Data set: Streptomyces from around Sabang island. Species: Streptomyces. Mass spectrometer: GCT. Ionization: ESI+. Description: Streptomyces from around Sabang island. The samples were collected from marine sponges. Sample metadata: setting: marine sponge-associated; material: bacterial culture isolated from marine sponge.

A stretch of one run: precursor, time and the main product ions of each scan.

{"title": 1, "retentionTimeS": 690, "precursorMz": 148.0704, "mz_array": [93.054, 94.069, 97.108, 103.063, 120.046, 130.058, 131.057, 132.052], "intensity_array": [0.32, 0.36, 0.12, 0.40, 0.70, 1.00, 0.31, 0.45]}

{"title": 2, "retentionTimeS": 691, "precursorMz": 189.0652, "mz_array": [89.033, 90.041, 99.021, 103.052, 110.057, 115.064, 116.049, 117.054, 128.045, 129.045, 131.059, 134.060, 172.046], "intensity_array": [0.57, 0.06, 0.04, 0.06, 0.08, 0.06, 1.00, 0.14, 0.13, 0.06, 0.06, 0.07, 0.10]}

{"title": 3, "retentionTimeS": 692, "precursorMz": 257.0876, "mz_array": [91.048, 103.051, 104.048, 105.055, 117.053, 118.061, 119.057, 120.076, 121.063, 122.065, 125.068, 128.048, 130.069, 132.063, 136.081, 160.072, 257.087], "intensity_array": [0.15, 0.68, 0.08, 0.06, 0.04, 0.13, 0.04, 0.13, 1.00, 0.13, 0.05, 0.06, 0.06, 0.08, 0.09, 0.07, 0.07]}

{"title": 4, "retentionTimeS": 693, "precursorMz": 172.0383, "mz_array": [95.859, 96.038, 96.129, 98.001, 100.024, 102.045, 115.043, 116.048, 117.069, 118.051, 124.056, 126.029, 126.131, 128.049, 143.061, 146.058], "intensity_array": [0.06, 0.69, 0.14, 0.21, 0.18, 0.16, 0.18, 1.00, 0.35, 0.39, 0.51, 0.09, 0.37, 0.42, 0.17, 0.30]}

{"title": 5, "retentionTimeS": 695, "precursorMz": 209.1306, "mz_array": [92.051, 94.052, 98.058, 105.053, 109.103, 114.088, 115.051, 119.053, 121.089, 122.070, 125.070, 130.074, 130.152, 133.080, 138.136, 149.099, 151.081, 181.134], "intensity_array": [0.22, 0.29, 0.34, 0.17, 0.63, 0.77, 1.00, 0.22, 0.21, 0.28, 0.57, 0.27, 0.26, 0.18, 0.43, 0.34, 0.29, 0.29]}

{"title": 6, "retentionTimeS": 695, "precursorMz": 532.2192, "mz_array": [114.052, 120.080, 257.086, 261.126, 269.105, 270.078, 271.078, 272.088, 273.082, 274.097, 275.109, 280.086, 283.105, 284.118, 299.084, 300.122, 301.127, 530.189], "intensity_array": [0.18, 0.45, 0.18, 0.83, 0.18, 0.79, 0.35, 0.41, 0.48, 0.56, 0.21, 0.17, 1.00, 0.21, 0.30, 0.42, 0.17, 0.28]}

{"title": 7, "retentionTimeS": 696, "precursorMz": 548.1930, "mz_array": [107.051, 114.048, 121.060, 261.121, 283.105, 284.111, 285.112, 286.110, 287.098, 288.097, 289.089, 290.069, 291.098, 311.092, 314.114, 315.101, 328.079, 546.166], "intensity_array": [0.08, 0.06, 0.07, 0.24, 1.00, 0.99, 0.88, 0.36, 0.34, 0.43, 0.19, 0.14, 0.11, 0.06, 0.16, 0.08, 0.06, 0.08]}

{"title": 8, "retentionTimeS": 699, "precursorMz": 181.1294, "mz_array": [91.051, 92.046, 93.063, 99.053, 103.055, 107.058, 115.051, 121.063, 122.069, 135.089, 136.093], "intensity_array": [0.13, 0.04, 0.10, 0.05, 0.23, 0.09, 0.31, 1.00, 0.08, 0.15, 0.06]}

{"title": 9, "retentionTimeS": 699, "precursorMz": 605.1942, "mz_array": [261.127, 280.098, 283.105, 299.067, 300.081, 317.077, 319.094, 335.087, 336.108, 342.098, 344.094, 345.075, 346.086, 347.134, 349.106, 363.083, 365.091, 559.208], "intensity_array": [0.09, 0.11, 0.10, 0.37, 0.16, 0.44, 0.12, 0.76, 0.12, 0.13, 0.14, 1.00, 0.38, 0.24, 0.10, 0.73, 0.09, 0.10]}

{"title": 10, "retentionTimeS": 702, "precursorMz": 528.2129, "mz_array": [120.084, 261.125, 262.116, 265.129, 267.121, 268.100, 269.108, 270.071, 271.073, 272.097, 283.108, 292.119, 317.073, 335.086, 345.072, 424.176, 525.217, 526.187], "intensity_array": [0.27, 0.43, 0.31, 0.22, 0.35, 1.00, 0.31, 0.49, 0.46, 0.22, 0.36, 0.24, 0.40, 0.51, 0.33, 0.31, 0.45, 0.29]}

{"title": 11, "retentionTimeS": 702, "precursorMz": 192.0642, "mz_array": [91.044, 101.030, 102.046, 103.053, 104.050, 110.053, 115.049, 116.112, 117.055, 118.056, 119.068, 120.072, 121.064, 128.044, 130.062, 132.079, 146.057, 147.054], "intensity_array": [0.13, 0.10, 0.15, 0.63, 0.12, 0.11, 0.18, 0.09, 0.19, 0.36, 0.13, 0.23, 1.00, 0.12, 0.57, 0.10, 0.12, 0.12]}

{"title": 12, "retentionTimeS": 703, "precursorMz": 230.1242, "mz_array": [91.050, 92.050, 103.048, 106.066, 109.079, 115.062, 116.050, 119.040, 121.033, 122.091, 130.063, 134.001, 134.066, 136.091, 141.049, 142.051, 154.063, 168.076], "intensity_array": [1.00, 0.24, 0.20, 0.12, 0.15, 0.17, 0.09, 0.15, 0.10, 0.09, 0.11, 0.09, 0.10, 0.08, 0.13, 0.11, 0.10, 0.10]}

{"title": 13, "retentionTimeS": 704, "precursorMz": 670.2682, "mz_array": [120.079, 121.077, 261.118, 262.125, 280.098, 281.102, 282.087, 299.069, 317.084, 335.086, 409.132, 410.153, 410.653, 411.152, 412.156, 413.159, 413.231], "intensity_array": [0.15, 0.04, 0.16, 0.04, 1.00, 0.06, 0.04, 0.04, 0.12, 0.14, 0.06, 0.26, 0.16, 0.12, 0.06, 0.06, 0.06]}

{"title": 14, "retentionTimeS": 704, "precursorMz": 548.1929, "mz_array": [261.131, 283.107, 284.109, 285.108, 286.102, 287.099, 288.102, 289.084, 290.100, 291.069, 313.018, 314.102, 316.155, 317.080, 329.119, 335.089, 337.137, 546.182], "intensity_array": [0.13, 0.65, 1.00, 0.59, 0.14, 0.16, 0.13, 0.09, 0.09, 0.12, 0.05, 0.20, 0.04, 0.04, 0.05, 0.05, 0.06, 0.05]}

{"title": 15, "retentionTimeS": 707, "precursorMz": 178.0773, "mz_array": [91.049, 93.065, 100.072, 102.039, 103.048, 104.049, 106.061, 115.050, 117.054, 118.063, 119.062, 121.064, 130.070, 132.079, 133.070, 136.074, 140.047, 160.079], "intensity_array": [0.35, 0.05, 0.05, 0.06, 0.19, 0.06, 0.10, 0.09, 0.20, 0.48, 0.06, 1.00, 0.05, 0.14, 0.11, 0.13, 0.05, 0.05]}

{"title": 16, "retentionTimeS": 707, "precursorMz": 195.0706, "mz_array": [92.045, 93.060, 96.037, 100.069, 102.041, 103.049, 106.069, 107.041, 112.027, 115.052, 116.104, 119.068, 120.075, 121.065, 122.070, 124.111, 135.094, 152.081], "intensity_array": [0.14, 0.15, 0.11, 0.19, 0.14, 0.40, 0.16, 0.15, 0.15, 0.24, 0.24, 0.16, 0.16, 1.00, 0.15, 0.24, 0.28, 0.13]}

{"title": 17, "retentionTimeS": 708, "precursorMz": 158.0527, "mz_array": [95.077, 102.038, 103.052, 105.065, 115.051, 116.042, 118.054, 123.992, 130.060, 132.075, 142.084, 153.036], "intensity_array": [0.28, 0.24, 0.75, 0.28, 0.42, 0.16, 0.36, 0.21, 1.00, 0.28, 0.16, 0.10]}

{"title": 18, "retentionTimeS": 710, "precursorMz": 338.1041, "mz_array": [103.051, 114.050, 120.078, 259.110, 261.123, 262.125], "intensity_array": [0.09, 0.08, 0.56, 0.09, 1.00, 0.12]}

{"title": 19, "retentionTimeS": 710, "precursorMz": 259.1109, "mz_array": [98.043, 103.051, 114.051, 120.078, 121.065], "intensity_array": [0.05, 0.35, 0.09, 1.00, 0.07]}

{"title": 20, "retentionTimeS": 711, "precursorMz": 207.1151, "mz_array": [91.049, 103.051, 104.051, 106.062, 107.064, 114.053, 118.062, 120.072, 128.044, 130.063, 131.068, 148.074], "intensity_array": [0.06, 0.54, 0.05, 0.32, 0.09, 0.32, 0.14, 0.05, 0.05, 1.00, 0.14, 0.36]}

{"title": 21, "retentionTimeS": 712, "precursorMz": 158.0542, "mz_array": [90.926, 98.086, 102.050, 105.062, 106.118, 115.854, 116.046, 117.074, 120.041, 130.069, 132.078, 132.896], "intensity_array": [0.08, 0.37, 0.46, 0.33, 0.12, 0.10, 0.67, 0.39, 0.47, 1.00, 0.41, 0.09]}

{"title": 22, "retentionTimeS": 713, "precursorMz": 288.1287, "mz_array": [91.046, 92.045, 98.055, 104.046, 117.059, 118.062, 120.050, 125.069, 126.068, 128.061, 132.044, 134.052, 146.062, 153.064, 288.126], "intensity_array": [0.04, 0.05, 0.08, 0.04, 0.06, 0.19, 0.08, 1.00, 0.15, 0.09, 0.09, 0.04, 0.05, 0.18, 0.10]}

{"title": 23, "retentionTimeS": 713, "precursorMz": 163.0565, "mz_array": [103.052, 105.067, 106.071], "intensity_array": [0.16, 1.00, 0.10]}

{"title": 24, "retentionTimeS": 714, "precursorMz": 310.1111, "mz_array": [99.038, 105.055, 107.052, 114.050, 115.051, 120.041, 121.057, 130.070, 132.035, 144.048, 146.053, 148.062, 278.110, 279.101, 280.111, 291.113, 308.114, 308.297], "intensity_array": [0.30, 0.39, 0.35, 0.35, 0.36, 0.28, 0.64, 1.00, 0.35, 0.32, 0.33, 0.33, 0.30, 0.39, 0.63, 0.34, 0.82, 0.29]}

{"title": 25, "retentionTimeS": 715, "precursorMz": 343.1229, "mz_array": [118.060, 120.078, 121.057, 122.093, 130.065, 134.058, 136.071, 156.072, 266.091, 267.099, 309.144, 312.118, 317.071, 324.096, 325.136, 326.101, 335.088, 341.157], "intensity_array": [0.51, 1.00, 0.87, 0.52, 0.93, 0.51, 0.65, 0.49, 0.57, 0.40, 0.50, 0.44, 0.81, 0.89, 0.65, 0.77, 0.88, 0.96]}

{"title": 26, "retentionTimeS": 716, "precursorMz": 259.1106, "mz_array": [91.049, 98.044, 103.051, 114.052, 120.077, 121.062], "intensity_array": [0.07, 0.04, 0.56, 0.08, 1.00, 0.31]}

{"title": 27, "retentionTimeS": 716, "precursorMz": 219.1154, "mz_array": [91.049, 103.052, 104.050, 113.032, 115.052, 117.054, 118.060, 120.078, 121.081, 128.055, 130.065, 132.051, 146.093, 160.077], "intensity_array": [0.10, 0.40, 0.10, 0.07, 0.14, 0.15, 0.05, 1.00, 0.08, 0.08, 0.06, 0.12, 0.05, 0.09]}

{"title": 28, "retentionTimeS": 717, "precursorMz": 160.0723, "mz_array": [99.031, 102.042, 103.050, 104.045, 105.141, 106.049, 114.081, 116.103, 120.048, 128.036, 130.060, 131.053, 131.111, 131.940, 132.066, 138.080, 142.056, 143.918], "intensity_array": [0.30, 0.49, 1.00, 0.36, 0.05, 0.35, 0.43, 0.52, 0.36, 0.33, 0.66, 0.44, 0.33, 0.15, 0.86, 0.06, 0.34, 0.06]}

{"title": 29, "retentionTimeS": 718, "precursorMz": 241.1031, "mz_array": [103.052, 105.067, 106.066, 122.093, 164.106], "intensity_array": [0.16, 1.00, 0.07, 0.22, 0.06]}

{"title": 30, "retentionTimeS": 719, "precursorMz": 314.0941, "mz_array": [94.060, 102.089, 107.047, 118.065, 120.046, 125.069, 130.059, 132.040, 146.064, 153.067, 167.055, 195.076, 270.120, 283.104, 284.105, 288.133, 295.157, 298.118], "intensity_array": [0.08, 0.08, 0.10, 0.12, 0.18, 1.00, 0.13, 0.09, 0.15, 0.10, 0.09, 0.12, 0.08, 0.70, 0.17, 0.11, 0.09, 0.26]}

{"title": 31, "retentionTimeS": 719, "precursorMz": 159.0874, "mz_array": [63.026, 65.999, 103.049, 104.046, 105.070, 113.033, 115.052, 116.097, 117.052, 118.059, 120.043, 130.065, 131.055, 132.066, 141.055, 142.017, 146.129, 157.182], "intensity_array": [0.14, 0.05, 1.00, 0.43, 0.05, 0.35, 0.34, 0.48, 0.32, 0.61, 0.25, 0.47, 0.39, 0.42, 0.45, 0.09, 0.11, 0.15]}

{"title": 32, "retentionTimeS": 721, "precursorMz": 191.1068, "mz_array": [91.047, 92.053, 102.042, 103.051, 104.054, 105.060, 115.052, 117.065, 118.064, 120.079, 121.082, 130.064, 146.087, 173.074], "intensity_array": [0.15, 0.06, 0.06, 0.41, 0.12, 0.08, 0.05, 0.05, 0.07, 1.00, 0.10, 0.06, 0.04, 0.04]}

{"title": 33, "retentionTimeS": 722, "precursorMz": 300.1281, "mz_array": [103.049, 106.060, 113.067, 120.082, 128.052, 130.064, 132.043, 139.098, 146.061, 155.086, 157.073, 158.060, 167.072, 254.128, 267.107, 282.119, 283.116, 284.117], "intensity_array": [0.09, 0.05, 0.07, 0.09, 0.08, 0.73, 0.19, 0.06, 0.11, 0.08, 0.12, 0.07, 0.06, 0.08, 0.20, 1.00, 0.61, 0.08]}

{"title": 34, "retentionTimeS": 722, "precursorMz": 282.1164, "mz_array": [102.040, 103.050, 104.055, 112.057, 115.051, 117.049, 118.067, 121.029, 126.037, 130.065, 131.058, 132.041, 134.089, 135.061, 146.087, 263.058, 267.117, 282.119], "intensity_array": [0.16, 0.14, 0.20, 0.19, 0.20, 0.15, 0.15, 0.22, 0.20, 1.00, 0.18, 0.13, 0.16, 0.14, 0.20, 0.25, 0.24, 0.29]}

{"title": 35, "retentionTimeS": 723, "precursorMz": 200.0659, "mz_array": [93.055, 94.017, 95.079, 96.029, 102.039, 104.043, 109.057, 114.053, 115.070, 120.041, 123.094, 127.054, 128.109, 130.003, 130.064, 131.056, 143.103, 166.079], "intensity_array": [0.47, 0.41, 0.56, 0.32, 0.31, 0.56, 0.42, 0.68, 0.36, 0.49, 0.31, 0.93, 0.31, 0.34, 1.00, 0.31, 0.34, 0.36]}

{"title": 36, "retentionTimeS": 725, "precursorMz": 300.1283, "mz_array": [104.045, 106.062, 113.072, 120.080, 128.046, 130.062, 131.067, 132.042, 139.088, 146.059, 155.081, 157.075, 158.062, 175.090, 267.113, 282.123, 283.115, 300.132], "intensity_array": [0.06, 0.07, 0.10, 0.05, 0.09, 0.80, 0.11, 0.18, 0.07, 0.07, 0.05, 0.13, 0.08, 0.06, 0.19, 1.00, 0.34, 0.49]}

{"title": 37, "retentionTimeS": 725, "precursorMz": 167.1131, "mz_array": [95.066, 105.081, 106.067, 106.998, 107.055, 108.073, 109.045, 112.071, 121.074, 127.053, 128.055, 131.069, 132.063, 133.075, 134.087, 136.097, 137.106, 149.105], "intensity_array": [0.13, 0.15, 0.16, 0.13, 0.44, 0.30, 0.19, 0.19, 0.47, 0.15, 0.18, 0.15, 0.22, 1.00, 0.70, 0.27, 0.85, 0.48]}

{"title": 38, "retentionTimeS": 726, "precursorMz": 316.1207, "mz_array": [118.061, 120.047, 125.069, 126.073, 132.042, 146.061, 270.124, 283.107, 284.114, 288.138, 298.116, 299.124], "intensity_array": [0.11, 0.10, 1.00, 0.06, 0.25, 0.12, 0.07, 0.34, 0.06, 0.07, 0.20, 0.07]}

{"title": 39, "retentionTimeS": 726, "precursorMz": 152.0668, "mz_array": [93.054, 106.064, 107.059, 109.063, 110.056, 118.056, 120.040, 120.852, 121.047, 123.090, 126.088, 132.068, 134.057, 134.116, 136.076, 136.955, 137.050, 152.070], "intensity_array": [0.30, 0.33, 0.18, 0.19, 0.09, 0.16, 1.00, 0.06, 0.19, 0.23, 0.12, 0.11, 0.14, 0.05, 0.10, 0.06, 0.94, 0.22]}

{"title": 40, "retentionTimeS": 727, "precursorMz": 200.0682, "mz_array": [91.051, 97.003, 100.070, 102.097, 105.070, 107.087, 112.101, 115.075, 117.054, 121.119, 122.054, 123.073, 128.014, 130.068, 131.036, 143.072, 144.070, 159.023], "intensity_array": [0.40, 0.40, 0.43, 0.41, 0.40, 0.48, 0.52, 0.51, 0.56, 0.51, 1.00, 0.77, 0.52, 0.67, 0.62, 0.79, 0.45, 0.41]}

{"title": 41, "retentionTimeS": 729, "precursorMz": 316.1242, "mz_array": [118.063, 120.040, 125.068, 126.077, 128.049, 130.064, 132.044, 146.058, 153.066, 195.076, 270.121, 283.109, 288.137, 298.116, 299.124], "intensity_array": [0.13, 0.10, 1.00, 0.05, 0.05, 0.06, 0.14, 0.15, 0.05, 0.05, 0.07, 0.25, 0.11, 0.26, 0.08]}

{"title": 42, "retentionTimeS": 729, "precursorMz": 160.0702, "mz_array": [91.057, 94.991, 102.035, 103.045, 104.044, 105.038, 106.072, 115.054, 116.062, 117.063, 129.065, 129.996, 130.072, 131.122, 132.036, 133.089, 142.067, 144.036], "intensity_array": [0.21, 0.09, 0.27, 0.16, 0.13, 0.13, 0.17, 1.00, 0.15, 0.53, 0.13, 0.08, 0.19, 0.05, 0.08, 0.14, 0.19, 0.13]}

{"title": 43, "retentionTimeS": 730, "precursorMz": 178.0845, "mz_array": [89.035, 91.048, 93.063, 100.996, 103.050, 104.048, 105.063, 106.068, 115.052, 116.049, 117.056, 118.064, 121.062, 130.065, 131.066, 132.068, 142.066, 160.075], "intensity_array": [0.14, 0.23, 0.13, 0.12, 0.34, 0.42, 0.10, 0.16, 0.75, 0.30, 0.99, 0.56, 1.00, 0.17, 0.13, 0.85, 0.23, 0.44]}

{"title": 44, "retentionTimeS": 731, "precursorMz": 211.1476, "mz_array": [95.078, 98.054, 103.047, 108.076, 109.078, 110.062, 113.042, 114.089, 115.052, 125.075, 127.089, 137.068, 138.128, 140.050, 153.065, 154.075, 155.155, 211.148], "intensity_array": [0.06, 0.16, 0.05, 0.14, 0.12, 0.11, 0.10, 1.00, 0.22, 0.06, 0.09, 0.06, 0.40, 0.23, 0.11, 0.21, 0.21, 0.09]}

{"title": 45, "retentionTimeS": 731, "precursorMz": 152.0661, "mz_array": [92.047, 93.054, 106.063, 107.035, 108.078, 110.088, 111.079, 120.041, 121.043, 123.095, 134.057, 135.100, 137.048, 138.048, 139.054, 152.066], "intensity_array": [0.19, 0.25, 0.16, 0.07, 0.14, 0.18, 0.11, 1.00, 0.07, 0.06, 0.39, 0.07, 0.86, 0.06, 0.06, 0.05]}

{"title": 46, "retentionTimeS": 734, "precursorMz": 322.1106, "mz_array": [91.051, 111.060, 113.036, 114.045, 115.056, 120.042, 121.063, 127.048, 137.042, 146.053, 147.083, 155.075, 159.076, 159.129, 263.075, 303.140, 305.124, 320.121], "intensity_array": [0.43, 0.47, 0.48, 0.58, 0.62, 0.65, 0.63, 0.46, 0.49, 0.37, 0.39, 0.37, 0.60, 0.40, 0.54, 0.90, 0.49, 1.00]}

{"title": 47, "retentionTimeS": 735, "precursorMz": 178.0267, "mz_array": [91.047, 92.051, 100.996, 103.052, 104.055, 106.065, 115.055, 116.053, 117.058, 118.061, 119.061, 121.063, 130.065, 131.073, 132.070, 133.078, 142.061, 160.082], "intensity_array": [0.20, 0.05, 0.11, 0.47, 0.07, 0.06, 0.14, 0.05, 0.17, 0.28, 0.06, 1.00, 0.34, 0.08, 0.13, 0.06, 0.07, 0.08]}

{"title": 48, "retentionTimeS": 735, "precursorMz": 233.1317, "mz_array": [100.077, 102.023, 103.049, 105.050, 107.052, 108.076, 109.091, 113.053, 115.052, 117.053, 120.043, 121.063, 130.064, 131.062, 133.071, 135.061, 148.085, 152.073], "intensity_array": [0.22, 0.20, 0.42, 0.41, 0.37, 0.20, 0.25, 0.31, 0.43, 0.38, 0.86, 0.38, 1.00, 0.30, 0.21, 0.20, 0.40, 0.37]}

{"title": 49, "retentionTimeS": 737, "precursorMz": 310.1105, "mz_array": [100.075, 101.002, 115.050, 117.056, 120.058, 130.067, 131.070, 136.058, 141.060, 142.065, 144.077, 283.120, 291.097, 294.111, 297.135, 298.126, 308.128, 310.111], "intensity_array": [0.15, 1.00, 0.08, 0.10, 0.07, 0.07, 0.07, 0.07, 0.11, 0.07, 0.07, 0.08, 0.14, 0.13, 0.09, 0.08, 0.11, 0.92]}

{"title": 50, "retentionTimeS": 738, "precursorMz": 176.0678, "mz_array": [91.051, 102.045, 103.052, 104.051, 117.055, 118.062, 130.064, 131.068], "intensity_array": [0.07, 0.07, 0.29, 0.06, 0.05, 0.41, 1.00, 0.08]}

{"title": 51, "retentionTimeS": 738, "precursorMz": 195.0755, "mz_array": [91.050, 97.006, 103.044, 105.932, 106.064, 107.072, 109.058, 111.039, 115.055, 118.064, 121.063, 125.068, 132.073, 135.098, 140.051, 141.047, 146.053, 154.066], "intensity_array": [0.44, 0.67, 0.36, 0.50, 0.41, 0.30, 0.28, 0.22, 0.52, 0.23, 1.00, 0.90, 0.32, 0.48, 0.27, 0.23, 0.25, 0.59]}

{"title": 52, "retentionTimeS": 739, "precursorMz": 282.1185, "mz_array": [103.053, 104.053, 107.079, 113.029, 115.049, 117.084, 122.068, 125.005, 130.063, 136.055, 136.125, 139.069, 140.050, 142.110, 148.063, 263.089, 267.080, 280.137], "intensity_array": [0.30, 0.29, 0.25, 0.14, 0.17, 0.17, 0.16, 0.16, 1.00, 0.15, 0.16, 0.17, 0.23, 0.17, 0.20, 0.15, 0.21, 0.16]}

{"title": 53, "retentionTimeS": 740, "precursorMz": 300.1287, "mz_array": [103.050, 104.049, 106.064, 113.070, 120.079, 128.049, 130.063, 131.063, 132.044, 139.086, 146.060, 155.082, 157.077, 158.063, 167.076, 254.129, 282.122, 283.122], "intensity_array": [0.05, 0.05, 0.05, 0.11, 0.09, 0.10, 0.88, 0.09, 0.28, 0.08, 0.13, 0.07, 0.15, 0.09, 0.05, 0.08, 1.00, 0.23]}

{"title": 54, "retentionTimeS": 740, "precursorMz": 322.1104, "mz_array": [92.042, 101.062, 105.038, 107.047, 112.035, 115.050, 120.071, 130.062, 144.078, 147.093, 154.069, 155.078, 279.109, 289.110, 290.102, 303.131, 304.137, 320.127], "intensity_array": [0.40, 0.29, 0.37, 0.53, 0.45, 0.41, 1.00, 0.45, 0.31, 0.57, 0.38, 0.30, 0.44, 0.41, 0.46, 0.31, 0.31, 0.69]}

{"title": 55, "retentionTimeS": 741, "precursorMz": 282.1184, "mz_array": [97.026, 98.092, 103.049, 104.053, 115.056, 117.050, 125.066, 130.059, 132.072, 133.080, 139.063, 151.036, 153.060, 206.130, 263.085, 265.109, 267.106, 280.135], "intensity_array": [0.17, 0.23, 0.72, 0.19, 0.29, 0.25, 0.18, 1.00, 0.26, 0.21, 0.18, 0.18, 0.18, 0.18, 0.22, 0.29, 0.27, 0.27]}

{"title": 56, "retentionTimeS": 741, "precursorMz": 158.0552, "mz_array": [52.941, 95.089, 97.017, 102.042, 102.952, 103.052, 117.064, 130.064, 132.116, 133.080, 143.057], "intensity_array": [0.06, 0.12, 0.14, 0.83, 0.06, 1.00, 0.43, 0.35, 0.17, 0.36, 0.59]}

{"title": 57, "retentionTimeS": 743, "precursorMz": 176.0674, "mz_array": [102.044, 103.051, 104.055, 117.053, 118.063, 130.064, 131.066], "intensity_array": [0.08, 0.28, 0.04, 0.06, 0.33, 1.00, 0.10]}

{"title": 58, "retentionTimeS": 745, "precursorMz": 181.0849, "mz_array": [91.047, 92.051, 93.069, 101.005, 101.101, 103.054, 104.052, 110.003, 115.048, 121.063, 122.065, 138.122, 164.024], "intensity_array": [0.07, 0.07, 0.04, 0.07, 0.05, 0.23, 0.05, 0.21, 0.09, 1.00, 0.15, 0.05, 0.06]}

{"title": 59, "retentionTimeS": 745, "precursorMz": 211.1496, "mz_array": [97.043, 98.054, 109.082, 112.024, 113.066, 114.090, 115.090, 125.066, 127.085, 137.071, 138.127, 139.126, 153.066, 154.074, 155.079, 155.154, 183.153, 211.149], "intensity_array": [0.08, 0.64, 0.09, 0.08, 0.11, 1.00, 0.07, 0.16, 0.18, 0.12, 0.77, 0.08, 0.14, 0.51, 0.07, 0.34, 0.28, 0.17]}

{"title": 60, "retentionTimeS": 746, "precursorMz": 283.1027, "mz_array": [105.061, 115.053, 117.049, 118.064, 121.034, 123.074, 130.071, 137.043, 140.046, 143.065, 160.063, 167.059, 169.075, 252.111, 265.080, 267.116, 273.086, 281.104], "intensity_array": [0.17, 0.13, 0.11, 0.11, 0.18, 0.14, 0.16, 0.17, 0.37, 0.16, 0.11, 0.24, 0.13, 0.15, 0.39, 1.00, 0.11, 0.16]}

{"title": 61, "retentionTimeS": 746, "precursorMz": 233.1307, "mz_array": [95.037, 103.049, 104.064, 108.071, 112.074, 116.045, 117.073, 118.063, 120.064, 121.068, 122.101, 125.082, 130.069, 132.063, 137.112, 146.069, 147.061, 156.075], "intensity_array": [0.30, 1.00, 0.35, 0.31, 0.32, 0.29, 0.51, 0.75, 0.28, 0.81, 0.27, 0.29, 0.33, 0.44, 0.28, 0.54, 0.38, 0.29]}

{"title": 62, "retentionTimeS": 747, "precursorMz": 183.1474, "mz_array": [91.050, 93.061, 99.039, 101.100, 110.026, 111.037, 112.016, 115.051, 120.083, 121.098, 122.067, 125.065, 128.062, 129.075, 130.052, 138.126, 153.047, 154.061], "intensity_array": [0.39, 0.29, 0.37, 1.00, 0.78, 0.52, 0.47, 0.64, 0.28, 0.20, 0.50, 0.69, 0.23, 0.30, 0.27, 0.50, 0.49, 0.20]}

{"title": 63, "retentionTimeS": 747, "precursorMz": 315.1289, "mz_array": [140.048, 167.061, 283.108, 284.110], "intensity_array": [0.08, 0.11, 1.00, 0.21]}

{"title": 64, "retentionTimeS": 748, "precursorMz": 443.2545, "mz_array": [96.075, 120.041, 130.064, 158.058, 176.064, 233.126, 234.130, 251.137, 257.078, 268.069, 271.104, 274.150, 296.104, 300.103, 411.135, 424.189, 425.159, 441.162], "intensity_array": [0.05, 0.10, 0.18, 0.07, 0.06, 1.00, 0.15, 0.40, 0.06, 0.12, 0.13, 0.13, 0.08, 0.08, 0.07, 0.06, 0.06, 0.09]}

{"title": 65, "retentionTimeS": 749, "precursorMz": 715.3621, "mz_array": [285.111, 295.094, 303.114, 313.105, 314.112, 331.116, 338.106, 503.071, 505.231, 506.233, 507.234, 523.240, 524.247], "intensity_array": [0.10, 0.22, 0.06, 0.40, 0.09, 0.47, 0.08, 0.09, 1.00, 0.29, 0.08, 0.67, 0.22]}

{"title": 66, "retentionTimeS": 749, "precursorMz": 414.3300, "mz_array": [98.092, 105.065, 107.081, 114.091, 115.047, 119.075, 121.091, 126.124, 130.064, 132.068, 133.079, 138.125, 211.152, 396.313, 398.310, 399.303, 412.319, 414.335], "intensity_array": [0.12, 0.01, 0.01, 0.01, 0.01, 0.01, 0.01, 0.01, 0.02, 0.01, 0.01, 0.01, 0.01, 0.01, 0.01, 0.01, 0.20, 1.00]}

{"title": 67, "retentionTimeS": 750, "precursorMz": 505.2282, "mz_array": [118.059, 130.063, 283.093, 285.103, 293.113, 295.099, 296.106, 297.127, 299.132, 300.112, 303.117, 313.106, 314.102, 329.090, 330.089, 331.113, 332.120, 344.185], "intensity_array": [0.12, 0.36, 0.08, 0.07, 0.17, 0.52, 0.10, 0.10, 0.09, 0.08, 0.07, 1.00, 0.20, 0.11, 0.07, 0.81, 0.13, 0.07]}

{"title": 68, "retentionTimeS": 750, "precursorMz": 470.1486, "mz_array": [98.055, 120.076, 130.061, 258.095, 259.110, 260.065, 261.104, 262.122, 263.117, 278.025, 293.110, 294.085, 295.100, 296.084, 297.091, 300.119, 440.181, 468.170], "intensity_array": [0.51, 0.38, 0.78, 0.22, 0.26, 1.00, 0.50, 0.26, 0.53, 0.23, 0.49, 0.21, 0.45, 0.25, 0.24, 0.28, 0.24, 0.53]}

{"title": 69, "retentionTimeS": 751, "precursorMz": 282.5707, "mz_array": [97.057, 104.046, 106.051, 107.072, 115.057, 118.060, 130.062, 131.070, 132.099, 138.051, 167.074, 185.082, 263.085, 264.097, 265.085, 266.131, 267.111, 269.090], "intensity_array": [0.25, 0.10, 0.19, 0.11, 0.18, 0.13, 1.00, 0.09, 0.11, 0.09, 0.13, 0.13, 0.23, 0.10, 0.13, 0.10, 0.83, 0.14]}

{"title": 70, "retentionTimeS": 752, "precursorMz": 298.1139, "mz_array": [103.053, 120.080, 125.063, 128.049, 130.065, 132.046, 139.081, 140.047, 145.076, 146.053, 157.076, 167.060, 185.077, 267.110, 268.118, 282.123, 298.115], "intensity_array": [0.07, 0.04, 0.04, 0.04, 0.28, 0.11, 0.08, 0.09, 0.05, 0.08, 0.12, 0.06, 0.04, 1.00, 0.11, 0.39, 0.08]}

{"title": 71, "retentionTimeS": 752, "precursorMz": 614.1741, "mz_array": [130.065, 298.115, 316.131, 335.046, 338.112, 364.046, 375.038, 402.044, 404.045, 405.049, 406.042], "intensity_array": [0.05, 0.07, 0.05, 0.04, 0.14, 0.04, 0.09, 0.05, 1.00, 0.31, 0.05]}

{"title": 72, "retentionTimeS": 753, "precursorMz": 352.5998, "mz_array": [106.060, 108.042, 110.055, 113.036, 114.036, 115.045, 120.043, 121.044, 129.049, 130.062, 133.051, 136.060, 249.050, 277.145, 320.131, 335.090, 336.167, 339.178], "intensity_array": [0.53, 0.88, 0.38, 0.68, 0.39, 1.00, 0.42, 0.52, 0.37, 0.95, 0.64, 0.61, 0.37, 0.63, 0.43, 0.39, 0.58, 0.67]}

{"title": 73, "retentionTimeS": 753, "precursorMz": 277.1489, "mz_array": [91.049, 103.049, 105.077, 107.049, 109.097, 113.033, 117.061, 118.063, 119.047, 121.056, 130.065, 132.067, 136.076, 146.055, 148.064, 149.020, 167.073, 275.104], "intensity_array": [0.38, 0.16, 0.15, 1.00, 0.15, 0.19, 0.13, 0.14, 0.44, 0.18, 0.45, 0.12, 0.71, 0.15, 0.13, 0.20, 0.15, 0.15]}

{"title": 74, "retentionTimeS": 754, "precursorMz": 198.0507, "mz_array": [94.061, 98.090, 100.070, 105.081, 109.047, 113.079, 115.055, 117.051, 120.073, 122.100, 126.038, 128.056, 130.055, 135.020, 150.075, 155.079, 165.997, 182.131], "intensity_array": [0.42, 0.28, 0.51, 0.50, 1.00, 0.34, 0.38, 0.66, 0.36, 0.66, 0.25, 0.57, 0.26, 0.30, 0.33, 0.69, 0.38, 0.26]}
